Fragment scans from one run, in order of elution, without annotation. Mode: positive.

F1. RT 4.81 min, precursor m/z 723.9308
ProductMz,Abundance
70.0604,0.137
86.0919,0.328
120.0783,0.356
136.0721,0.151
187.1434,1.000
215.1386,0.163
229.1538,0.121
316.1510,0.163
349.1516,0.131
377.1464,0.230

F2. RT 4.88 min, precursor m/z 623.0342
ProductMz,Abundance
287.9515,0.103
393.9706,0.179
413.9761,0.111
415.9768,0.153
455.9862,0.230
475.9997,0.183
477.9859,0.339
540.0073,1.000
558.0150,0.343
623.0310,0.735

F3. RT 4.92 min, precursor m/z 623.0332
ProductMz,Abundance
393.9711,0.280
395.9721,0.107
415.9740,0.113
455.9864,0.176
475.9957,0.193
477.9937,0.379
540.0065,1.000
541.0110,0.170
558.0127,0.393
623.0281,0.869

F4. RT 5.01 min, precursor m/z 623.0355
ProductMz,Abundance
120.0788,0.167
393.9743,0.242
413.9789,0.264
455.9905,0.181
475.9934,0.387
477.9892,0.340
540.0049,1.000
541.0167,0.195
558.0210,0.292
623.0344,0.931

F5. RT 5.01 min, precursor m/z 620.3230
ProductMz,Abundance
120.0777,0.281
207.1118,0.336
373.9642,0.127
393.9729,0.175
415.9759,0.231
455.9949,0.219
475.9955,0.236
477.9894,0.606
540.0081,1.000
558.0191,0.565

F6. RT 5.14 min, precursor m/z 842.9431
ProductMz,Abundance
86.0919,0.150
120.0789,0.808
165.1000,0.346
233.1660,0.140
248.1396,0.143
259.1068,0.134
276.1340,1.000
370.1751,0.126
389.2192,0.184
498.2582,0.129

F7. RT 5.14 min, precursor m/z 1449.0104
ProductMz,Abundance
264.1722,0.084
438.2400,0.101
535.2897,0.249
536.2971,0.090
614.3281,0.108
615.3205,0.076
632.3442,0.272
729.3929,1.000
730.3965,0.351
731.3916,0.135

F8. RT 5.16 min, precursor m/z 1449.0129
ProductMz,Abundance
438.2378,0.178
535.2885,0.273
536.2977,0.076
614.3354,0.192
632.3380,0.198
633.3514,0.097
729.3962,1.000
730.3971,0.353
731.3938,0.131
876.4612,0.110

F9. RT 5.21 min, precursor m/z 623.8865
ProductMz,Abundance
86.0930,0.032
331.9524,0.027
393.9675,0.024
415.9667,0.026
455.9949,0.027
476.0012,0.037
477.9885,0.058
540.0029,0.110
558.0187,0.074
622.0300,1.000

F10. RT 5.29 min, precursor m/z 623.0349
ProductMz,Abundance
274.9300,0.128
289.9479,0.181
393.9725,0.356
415.9698,0.164
455.9875,0.218
475.9926,0.206
477.9901,0.503
540.0060,1.000
558.0186,0.305
623.0334,0.989

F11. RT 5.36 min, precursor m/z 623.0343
ProductMz,Abundance
331.9593,0.254
353.9528,0.224
393.9712,0.266
413.9789,0.249
455.9865,0.166
475.9964,0.424
477.9908,0.508
540.0081,1.000
558.0190,0.337
623.0295,0.856

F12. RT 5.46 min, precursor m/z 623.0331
ProductMz,Abundance
289.9409,0.166
393.9727,0.217
413.9737,0.296
415.9658,0.151
455.9898,0.275
475.9940,0.404
477.9903,0.278
540.0049,0.804
558.0144,0.394
623.0334,1.000

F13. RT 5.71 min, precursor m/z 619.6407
ProductMz,Abundance
181.0840,0.148
291.9398,0.128
393.9699,0.255
413.9813,0.171
455.9843,0.219
475.9887,0.201
477.9890,0.455
495.9986,0.146
540.0089,1.000
558.0172,0.367

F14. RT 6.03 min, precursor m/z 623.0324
ProductMz,Abundance
331.9501,0.127
393.9707,0.174
413.9756,0.137
415.9767,0.224
455.9893,0.270
476.0027,0.178
477.9902,0.430
540.0054,0.834
558.0186,0.375
623.0328,1.000

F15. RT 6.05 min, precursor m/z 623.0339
ProductMz,Abundance
291.9404,0.126
331.9548,0.155
393.9704,0.328
455.9875,0.160
475.9924,0.253
477.9928,0.266
540.0084,1.000
541.0057,0.112
558.0156,0.319
623.0349,0.511

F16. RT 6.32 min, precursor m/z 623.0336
ProductMz,Abundance
351.9628,0.182
353.9590,0.183
393.9707,0.166
415.9776,0.183
475.9964,0.398
477.9888,0.351
540.0061,1.000
541.0027,0.167
558.0145,0.338
623.0355,0.809

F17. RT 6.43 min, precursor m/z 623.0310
ProductMz,Abundance
373.9661,0.108
393.9716,0.323
413.9763,0.236
415.9671,0.235
455.9862,0.211
475.9973,0.307
477.9914,0.543
540.0111,1.000
558.0181,0.400
623.0350,0.855

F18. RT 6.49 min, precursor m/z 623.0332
ProductMz,Abundance
351.1917,0.129
351.9660,0.187
393.9708,0.232
413.9750,0.147
455.9883,0.198
475.9970,0.219
477.9901,0.282
540.0090,1.000
558.0142,0.333
623.0344,0.935

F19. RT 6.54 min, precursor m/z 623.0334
ProductMz,Abundance
137.0560,0.149
331.9487,0.148
393.9740,0.210
415.9789,0.129
455.9898,0.189
475.9937,0.265
477.9890,0.365
540.0059,1.000
558.0186,0.253
623.0340,0.576

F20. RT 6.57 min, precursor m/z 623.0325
ProductMz,Abundance
351.9608,0.148
353.9579,0.139
393.9716,0.278
413.9796,0.308
455.9859,0.153
475.9934,0.187
477.9911,0.459
540.0064,1.000
558.0135,0.426
623.0336,0.944

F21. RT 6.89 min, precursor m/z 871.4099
ProductMz,Abundance
86.0913,0.109
120.0782,0.086
123.0389,0.290
137.0562,0.191
181.0815,0.105
197.0758,0.112
267.1207,0.100
325.1651,0.099
437.1956,1.000
438.2045,0.206

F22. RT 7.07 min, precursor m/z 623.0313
ProductMz,Abundance
289.9425,0.149
393.9723,0.191
415.9769,0.151
455.9907,0.245
475.9956,0.239
477.9921,0.274
540.0068,1.000
541.0084,0.160
558.0207,0.344
623.0295,0.598

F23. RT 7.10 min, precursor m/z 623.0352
ProductMz,Abundance
137.0549,0.163
331.9477,0.148
351.9608,0.141
415.9750,0.182
455.9906,0.415
475.9933,0.361
477.9927,0.404
540.0049,0.922
558.0192,0.446
623.0315,1.000

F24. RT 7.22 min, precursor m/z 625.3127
ProductMz,Abundance
123.0388,0.043
209.0783,0.063
223.0937,0.054
289.9380,0.048
393.9698,0.041
415.9757,0.051
477.9907,0.089
540.0104,0.219
622.0295,1.000
623.0349,0.257

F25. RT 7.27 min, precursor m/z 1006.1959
ProductMz,Abundance
84.0417,0.187
101.0679,0.608
136.0745,0.489
187.1440,1.000
215.1409,0.438
267.1158,0.232
283.1304,0.412
284.1261,0.269
343.1994,0.289
447.1896,0.348

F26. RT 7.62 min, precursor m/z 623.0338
ProductMz,Abundance
123.0404,0.309
193.0842,0.183
209.0781,0.246
331.9502,0.209
415.9680,0.170
455.9866,0.209
477.9944,0.508
540.0071,1.000
558.0186,0.392
623.0358,0.873

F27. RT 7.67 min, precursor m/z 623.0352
ProductMz,Abundance
123.0403,0.165
353.9698,0.109
413.9772,0.137
415.9678,0.139
455.9946,0.154
475.9937,0.280
477.9924,0.269
540.0073,1.000
558.0179,0.341
623.0308,0.568

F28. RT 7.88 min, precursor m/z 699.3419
ProductMz,Abundance
86.0940,0.102
124.9969,0.106
181.0775,0.085
184.0732,1.000
195.0971,0.067
197.0786,0.064
209.0793,0.073
279.1192,0.075
295.1440,0.064
395.2039,0.075

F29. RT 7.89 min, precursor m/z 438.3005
ProductMz,Abundance
98.9809,0.035
155.0079,0.092
266.2857,1.000
267.2900,0.163
284.2964,0.185
285.2989,0.050
364.2621,0.079
365.2578,0.033
420.2884,0.050
438.3022,0.061

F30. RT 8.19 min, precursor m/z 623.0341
ProductMz,Abundance
123.0364,0.166
331.9537,0.257
393.9702,0.198
455.9903,0.182
475.9961,0.203
477.9915,0.307
540.0078,1.000
541.0093,0.229
558.0160,0.300
623.0293,0.757

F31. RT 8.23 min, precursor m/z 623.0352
ProductMz,Abundance
123.0404,0.229
137.0552,0.196
393.9754,0.357
415.9733,0.246
455.9913,0.224
475.9855,0.416
477.9935,0.242
540.0087,1.000
558.0156,0.290
623.0318,0.958

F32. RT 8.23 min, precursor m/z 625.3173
ProductMz,Abundance
123.0388,0.071
255.1169,0.056
267.1222,0.050
457.9901,0.049
475.9967,0.068
477.9952,0.056
540.0099,0.191
558.0194,0.071
622.0286,1.000
623.0335,0.214

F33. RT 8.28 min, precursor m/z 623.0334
ProductMz,Abundance
121.0600,0.195
123.0389,0.268
309.1315,0.276
393.9739,0.239
475.9908,0.392
477.9865,0.396
540.0101,0.903
541.0155,0.270
558.0216,0.367
623.0366,1.000

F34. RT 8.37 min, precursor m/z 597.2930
ProductMz,Abundance
98.9793,0.080
123.0412,0.205
155.0091,0.130
163.0730,0.067
209.0820,0.071
237.1108,0.069
253.1099,0.069
329.1629,0.095
341.3085,1.000
342.3123,0.082

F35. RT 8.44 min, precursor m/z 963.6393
ProductMz,Abundance
123.0369,0.127
310.3160,0.103
341.3065,1.000
342.3113,0.221
343.3095,0.052
421.2740,0.066
464.3158,0.190
482.3331,0.340
483.3309,0.140
526.2918,0.078

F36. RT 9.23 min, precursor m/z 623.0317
ProductMz,Abundance
123.0388,0.291
184.0744,0.213
293.1249,0.203
331.9558,0.201
393.9762,0.491
415.9747,0.275
477.9906,0.280
540.0117,1.000
558.0189,0.458
623.0302,0.781

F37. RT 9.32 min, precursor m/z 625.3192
ProductMz,Abundance
123.0384,0.149
267.1202,0.068
290.9317,0.075
309.1279,0.063
455.9935,0.067
477.9894,0.079
540.0050,0.140
558.0140,0.087
622.0280,1.000
623.0352,0.258

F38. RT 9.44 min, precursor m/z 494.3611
ProductMz,Abundance
109.0992,0.062
123.0397,0.081
233.1133,0.055
237.1131,0.102
251.1308,0.081
322.3495,1.000
323.3521,0.267
340.3553,0.198
420.3267,0.066
494.3628,0.100

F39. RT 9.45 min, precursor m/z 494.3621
ProductMz,Abundance
123.0402,0.175
155.0051,0.096
193.0893,0.072
251.1215,0.070
322.3494,1.000
323.3544,0.272
324.3556,0.094
340.3611,0.263
341.3587,0.069
494.3617,0.076

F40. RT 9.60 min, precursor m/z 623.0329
ProductMz,Abundance
123.0414,0.220
181.0829,0.240
184.0722,0.249
209.0766,0.238
295.1525,0.224
475.9945,0.217
477.9904,0.392
540.0061,1.000
558.0179,0.199
623.0323,0.580

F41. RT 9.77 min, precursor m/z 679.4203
ProductMz,Abundance
109.0973,0.074
123.0391,0.125
137.0560,0.096
184.0711,0.108
209.0732,0.057
237.1456,0.072
251.0920,0.062
255.1203,0.056
677.4194,0.062
679.4169,1.000

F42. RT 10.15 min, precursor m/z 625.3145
ProductMz,Abundance
123.0398,0.112
137.0535,0.069
193.0822,0.077
337.1519,0.059
341.1601,0.066
477.9941,0.096
540.0115,0.169
558.0045,0.062
622.0291,1.000
623.0333,0.212

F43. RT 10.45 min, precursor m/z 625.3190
ProductMz,Abundance
123.0399,0.157
181.0823,0.099
197.0782,0.080
209.0768,0.097
267.1221,0.083
477.9899,0.086
540.0053,0.179
558.0206,0.094
622.0289,1.000
623.0324,0.278

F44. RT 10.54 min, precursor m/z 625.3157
ProductMz,Abundance
123.0403,0.162
181.0831,0.143
209.0780,0.110
393.9712,0.125
455.9896,0.106
475.9902,0.111
540.0116,0.149
558.0161,0.158
622.0321,1.000
623.0430,0.138

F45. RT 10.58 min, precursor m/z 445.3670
ProductMz,Abundance
123.0755,0.048
193.0795,0.043
237.1073,0.054
237.1483,0.105
443.2186,0.043
443.3484,0.078
445.3666,1.000

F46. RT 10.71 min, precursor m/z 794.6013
ProductMz,Abundance
95.0823,0.036
124.9981,0.033
184.0731,1.000
185.0747,0.077
186.0774,0.030
267.1209,0.023
341.3083,0.023
605.5500,0.166
606.5569,0.175
733.5217,0.024

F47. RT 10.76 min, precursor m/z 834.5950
ProductMz,Abundance
184.0730,1.000
236.2378,0.747
237.2406,0.175
254.2500,0.136
264.2693,0.807
265.2740,0.107
282.2812,0.156
474.4749,0.081
492.4793,0.299
493.4844,0.143

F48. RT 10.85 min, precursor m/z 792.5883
ProductMz,Abundance
86.0924,0.028
124.9987,0.036
184.0727,1.000
185.0756,0.108
186.0780,0.033
339.2892,0.021
341.3086,0.023
605.5515,0.157
606.5551,0.092
607.5541,0.025

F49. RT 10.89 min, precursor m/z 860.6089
ProductMz,Abundance
184.0724,0.445
250.2535,0.109
262.2540,1.000
263.2567,0.203
280.2643,0.194
281.2690,0.044
500.4848,0.082
502.4996,0.040
518.4946,0.271
519.4980,0.119

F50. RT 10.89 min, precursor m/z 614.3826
ProductMz,Abundance
123.0392,0.195
138.0538,0.521
144.0664,0.080
168.0651,0.224
204.0862,0.134
252.2683,0.089
264.2701,1.000
265.2703,0.242
282.2803,0.122
520.5112,0.080

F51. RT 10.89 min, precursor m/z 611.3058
ProductMz,Abundance
123.0387,0.112
126.0525,0.117
138.0530,0.521
168.0641,0.111
186.0772,0.094
204.0883,0.106
264.2687,1.000
265.2690,0.102
282.2790,0.159
520.5098,0.143

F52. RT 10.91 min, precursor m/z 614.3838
ProductMz,Abundance
126.0523,0.097
138.0530,0.618
144.0645,0.097
168.0642,0.188
186.0773,0.084
252.2705,0.124
264.2698,1.000
265.2707,0.152
282.2816,0.174
520.5090,0.100

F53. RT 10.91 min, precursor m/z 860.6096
ProductMz,Abundance
123.0392,0.042
184.0733,0.536
250.2552,0.089
262.2543,1.000
263.2572,0.181
280.2657,0.211
500.4853,0.086
501.4880,0.037
518.4955,0.240
519.4962,0.100

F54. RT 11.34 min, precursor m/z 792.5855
ProductMz,Abundance
86.0945,0.027
124.9983,0.021
146.9797,0.021
184.0732,1.000
185.0758,0.107
186.0773,0.024
341.3065,0.022
352.2874,0.022
605.5527,0.126
606.5553,0.064

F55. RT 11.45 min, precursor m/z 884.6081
ProductMz,Abundance
137.0559,0.021
184.0730,0.171
185.0795,0.021
209.0785,0.019
255.1194,0.016
295.1472,0.013
305.9830,0.013
347.1007,0.016
722.5502,0.015
884.6074,1.000

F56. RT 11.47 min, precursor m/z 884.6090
ProductMz,Abundance
123.0394,0.062
181.0802,0.037
184.0722,0.186
185.0749,0.020
237.1125,0.019
253.1063,0.023
255.1199,0.019
365.1066,0.028
722.5579,0.018
884.6092,1.000

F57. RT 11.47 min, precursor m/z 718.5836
ProductMz,Abundance
123.0383,0.189
137.0552,0.162
184.0729,1.000
264.2675,0.156
282.2809,0.272
300.2915,0.238
318.2995,0.161
538.5208,0.409
539.5309,0.159
577.5178,0.118

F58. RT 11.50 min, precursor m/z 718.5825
ProductMz,Abundance
123.0390,0.194
184.0733,1.000
209.0794,0.109
255.1231,0.098
282.2814,0.080
300.2927,0.076
361.2751,0.120
538.5240,0.155
575.5276,0.088
577.5197,0.087

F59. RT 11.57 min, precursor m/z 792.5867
ProductMz,Abundance
86.0929,0.029
184.0729,1.000
185.0764,0.103
186.0753,0.026
605.5536,0.102
606.5573,0.037

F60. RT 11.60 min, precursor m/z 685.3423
ProductMz,Abundance
123.0388,0.125
137.0530,0.125
181.0824,0.104
184.0727,1.000
193.0831,0.084
197.0771,0.070
237.1107,0.081
329.1591,0.085
381.1924,0.076
397.1797,0.070

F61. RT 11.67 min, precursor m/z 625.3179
ProductMz,Abundance
123.0401,0.364
137.0567,0.186
181.0831,0.141
193.0846,0.133
237.1088,0.127
309.1315,0.153
325.1624,0.110
540.0113,0.177
622.0283,1.000
623.0305,0.222

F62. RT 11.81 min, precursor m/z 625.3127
ProductMz,Abundance
123.0384,0.311
137.0560,0.263
193.0816,0.152
209.0785,0.168
255.1197,0.214
309.1693,0.135
323.1514,0.144
540.0088,0.209
622.0275,1.000
623.0349,0.292

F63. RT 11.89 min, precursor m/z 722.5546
ProductMz,Abundance
123.0392,0.055
164.0054,0.032
184.0728,0.672
185.0745,0.040
193.0833,0.037
209.0750,0.032
255.1194,0.035
266.2856,0.036
361.2746,0.136
722.5544,1.000

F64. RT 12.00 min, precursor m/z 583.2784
ProductMz,Abundance
123.0407,1.000
137.0545,0.739
181.0827,0.528
193.0817,0.997
195.1003,0.437
197.0797,0.387
209.0773,0.537
255.1174,0.417
323.1436,0.402
329.1577,0.481

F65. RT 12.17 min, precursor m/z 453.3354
ProductMz,Abundance
121.0603,0.104
123.0408,0.140
137.0585,0.053
181.0836,0.062
187.0366,1.000
188.0390,0.125
193.0850,0.086
209.0784,0.098
251.1271,0.055
453.3331,0.068

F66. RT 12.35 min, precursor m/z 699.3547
ProductMz,Abundance
95.0822,0.170
123.0393,0.403
137.0545,0.184
181.0848,0.156
184.0698,0.189
209.0745,0.209
255.1200,0.275
337.2748,0.633
338.2828,0.176
339.2907,1.000

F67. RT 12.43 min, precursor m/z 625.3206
ProductMz,Abundance
123.0379,0.631
137.0558,0.212
181.0821,0.245
193.0827,0.323
197.0763,0.189
209.0790,0.232
267.1211,0.187
323.1464,0.209
622.0291,1.000
623.0325,0.217

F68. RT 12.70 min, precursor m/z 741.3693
ProductMz,Abundance
121.0596,0.068
123.0392,0.114
137.0558,0.066
181.0850,0.078
184.0730,1.000
185.0777,0.063
197.0786,0.078
237.1104,0.104
255.1199,0.112
329.1629,0.066

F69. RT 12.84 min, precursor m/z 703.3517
ProductMz,Abundance
123.0402,0.508
137.0537,0.184
184.0731,1.000
197.0783,0.159
209.0800,0.197
255.1195,0.295
329.1614,0.214
337.2745,0.225
339.2891,0.462
340.2936,0.151

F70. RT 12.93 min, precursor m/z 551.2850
ProductMz,Abundance
123.0391,1.000
137.0538,0.341
181.0829,0.422
193.0822,0.409
197.0786,0.293
237.1133,0.335
277.1382,0.296
295.1182,0.368
295.1517,0.405
309.1273,0.426

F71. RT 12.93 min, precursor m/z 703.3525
ProductMz,Abundance
123.0386,0.298
137.0550,0.131
181.0825,0.112
184.0734,1.000
197.0809,0.138
209.0774,0.100
255.1214,0.143
329.1563,0.112
337.2731,0.101
339.2931,0.257

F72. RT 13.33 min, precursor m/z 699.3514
ProductMz,Abundance
123.0398,0.222
137.0540,0.129
184.0734,1.000
193.0841,0.164
197.0811,0.129
209.0789,0.129
237.1093,0.153
251.1279,0.140
255.1206,0.164
339.2909,0.141

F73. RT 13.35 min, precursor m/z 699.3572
ProductMz,Abundance
123.0389,0.254
137.0540,0.189
181.0835,0.128
183.0600,0.110
184.0726,1.000
209.0804,0.131
253.1041,0.120
255.1205,0.131
339.2935,0.131
341.1610,0.119

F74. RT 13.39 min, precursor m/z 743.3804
ProductMz,Abundance
123.0382,0.293
137.0555,0.229
181.0812,0.162
184.0725,1.000
237.1129,0.176
253.1022,0.139
255.1189,0.170
295.1549,0.175
329.1577,0.149
385.1847,0.163

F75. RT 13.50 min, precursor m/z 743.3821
ProductMz,Abundance
123.0395,0.447
137.0549,0.244
181.0842,0.212
184.0730,1.000
197.0774,0.214
209.0770,0.204
237.1099,0.204
255.1227,0.289
267.1186,0.196
369.1881,0.155

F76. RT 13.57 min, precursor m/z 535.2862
ProductMz,Abundance
123.0384,0.120
181.0835,0.074
193.0839,0.098
235.1342,0.063
237.1099,0.063
281.2962,0.153
282.2800,1.000
283.2836,0.143
299.3078,0.162
533.3409,0.061

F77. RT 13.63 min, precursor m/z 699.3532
ProductMz,Abundance
123.0394,0.160
137.0550,0.203
181.0837,0.147
184.0733,1.000
209.0771,0.160
223.0945,0.104
255.1216,0.132
267.1211,0.132
295.1529,0.118
339.2910,0.136

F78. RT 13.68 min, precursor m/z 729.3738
ProductMz,Abundance
123.0380,0.358
137.0537,0.171
181.0837,0.273
255.1232,0.253
309.1295,0.147
329.1554,0.167
339.2928,0.187
367.1757,0.145
685.4384,1.000
686.4427,0.483

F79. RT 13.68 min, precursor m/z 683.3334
ProductMz,Abundance
123.0385,1.000
137.0555,0.456
193.0825,0.304
195.0968,0.289
209.0785,0.404
237.1109,0.609
255.1205,0.404
309.1307,0.323
341.1597,0.302
495.2633,0.402

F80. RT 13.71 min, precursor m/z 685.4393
ProductMz,Abundance
123.0397,0.016
137.0549,0.011
181.0839,0.011
209.0793,0.007
237.1117,0.005
329.1584,0.008
496.2664,0.005
683.6039,0.009
685.4386,1.000

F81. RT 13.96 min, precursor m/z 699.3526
ProductMz,Abundance
123.0384,0.108
137.0554,0.254
184.0733,1.000
193.0832,0.110
197.0786,0.097
209.0764,0.117
237.1093,0.181
329.1580,0.126
369.1893,0.114
385.1859,0.145

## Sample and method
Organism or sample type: Homo sapiens
Mass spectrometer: maXis
Preparation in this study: Sputum extracted with ethyl acetate then methanol, diluted in methanol with ampicillin internal standard; Bruker maXis Impact II LC-MS/MS, Kinetex C18 UPLC column, 14 min water-acetonitrile gradient.
Clinical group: cystic fibrosis
Method: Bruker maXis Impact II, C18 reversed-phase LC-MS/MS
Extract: ethyl acetate and methanol
Material: sputum
Data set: Longitudinal CF Sputum Samples
